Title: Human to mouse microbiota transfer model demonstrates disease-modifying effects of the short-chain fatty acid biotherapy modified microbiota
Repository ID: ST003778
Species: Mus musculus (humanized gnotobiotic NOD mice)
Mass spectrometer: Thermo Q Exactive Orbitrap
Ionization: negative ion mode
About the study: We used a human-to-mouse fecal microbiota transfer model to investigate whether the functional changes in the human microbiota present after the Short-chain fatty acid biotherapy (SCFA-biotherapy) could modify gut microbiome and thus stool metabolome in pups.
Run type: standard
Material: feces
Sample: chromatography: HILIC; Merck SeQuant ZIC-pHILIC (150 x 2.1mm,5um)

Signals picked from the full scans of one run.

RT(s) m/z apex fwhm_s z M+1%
391 206.9115 3.1e4 41 - -
392 288.1564 1.5e5 22 - -
392 120.0566 4.6e4 29 - -
392 105.0457 2.9e4 8 - -
393 192.0336 7.9e4 8 - -
393 121.0202 6.0e4 13 - -
393 121.0139 5.9e4 14 - -
393 121.0403 5.1e4 6 - -
393 225.1513 3.2e4 26 - -
393 173.0827 3.1e4 11 - -
394 192.1008 6.0e4 8 - -
395 715.4715 1.1e5 28 - -
395 257.0457 8.6e4 13 - -
395 487.9767 6.2e4 9 - -
395 123.0562 5.9e4 14 - -
395 615.9223 5.2e4 11 - -
395 136.0515 4.6e4 10 - -
395 174.0559 4.1e4 10 - -
395 150.0673 4.0e4 8 - -
395 261.1496 3.3e4 42 - -
396 130.9311 8.2e4 22 - -
396 441.9507 7.0e4 12 - -
396 255.0622 5.3e4 9 - -
396 101.0242 4.6e4 41 - -
396 132.9294 4.5e4 10 - -
396 532.2577 4.5e4 27 - -
396 111.0563 4.1e4 15 - -
396 382.0133 4.1e4 9 - -
396 100.0039 3.8e4 8 - -
396 870.5683 3.2e4 5 - -
397 298.0305 1.6e5 8 - -
397 277.0441 1.1e5 8 - -
397 644.4024 1.1e5 7 1 44
397 131.0712 1.1e5 11 - -
397 429.1038 9.7e4 8 - -
397 403.9947 9.3e4 12 - -
397 335.9864 8.7e4 10 - -
397 375.9788 7.8e4 7 - -
397 309.1724 7.3e4 14 - -
397 232.0589 7.3e4 10 - -
397 292.0234 4.4e4 9 - -
397 481.9425 4.2e4 9 - -
397 403.1539 4.2e4 8 - -
397 547.9146 4.2e4 10 - -
398 465.9685 1.5e5 12 - -
398 531.9408 1.5e5 13 - -
398 451.0857 1.3e5 7 - -
398 139.9964 7.2e4 8 - -
398 637.9040 5.7e4 12 - -
398 377.0628 4.5e4 12 - -
398 97.0406 4.1e4 13 - -
399 761.4758 7.7e4 30 - -
399 509.9586 6.7e4 11 - -
399 381.1101 3.5e4 9 - -
399 212.0752 3.3e4 41 - -
399 148.0517 3.2e4 16 - -
399 419.9661 3.1e4 7 - -
399 148.0767 3.1e4 9 - -
400 192.0373 1.4e5 10 - -
400 419.1795 1.4e5 8 1 24
400 180.0301 8.8e4 9 - -
400 238.1278 7.8e4 42 - -
400 204.0303 4.9e4 9 - -
400 225.1243 3.7e4 12 - -
400 441.1613 8.2e4 7 - -
400 426.2855 6.9e4 26 - -
400 152.0716 6.8e4 34 - -
400 495.2918 4.8e4 37 - -
401 679.5016 1.0e5 44 - -
401 233.1026 9.6e4 7 - -
401 311.1028 8.7e4 20 - -
401 204.0822 6.9e4 5 - -
401 409.2558 4.8e4 7 - -
401 213.0770 4.1e4 6 - -
402 332.0702 1.2e5 7 - -
402 169.0506 1.0e5 7 - -
402 308.0980 8.2e4 9 - -
402 288.1065 8.1e4 10 - -
402 102.0558 7.5e4 14 - -
402 162.9029 5.9e4 9 - -
402 149.0243 5.5e4 27 - -
403 480.2356 1.5e5 6 - -
403 284.0503 1.4e5 8 - -
403 286.0480 1.3e5 10 - -
403 159.1026 1.3e5 7 - -
403 230.1202 1.2e5 9 - -
403 212.1098 1.2e5 11 - -
403 290.0828 1.2e5 9 - -
403 292.0776 1.1e5 6 - -
403 371.0925 1.0e5 6 - -
403 416.2438 9.9e4 6 - -
403 453.2187 9.4e4 5 - -
403 354.0521 7.3e4 6 - -
403 125.0606 6.7e4 5 - -
403 699.4784 6.6e4 41 - -
403 150.0019 5.8e4 21 - -
403 224.1656 5.6e4 6 - -
403 451.2953 5.4e4 7 - -
403 282.0767 5.0e4 7 - -
403 282.0629 4.2e4 9 - -
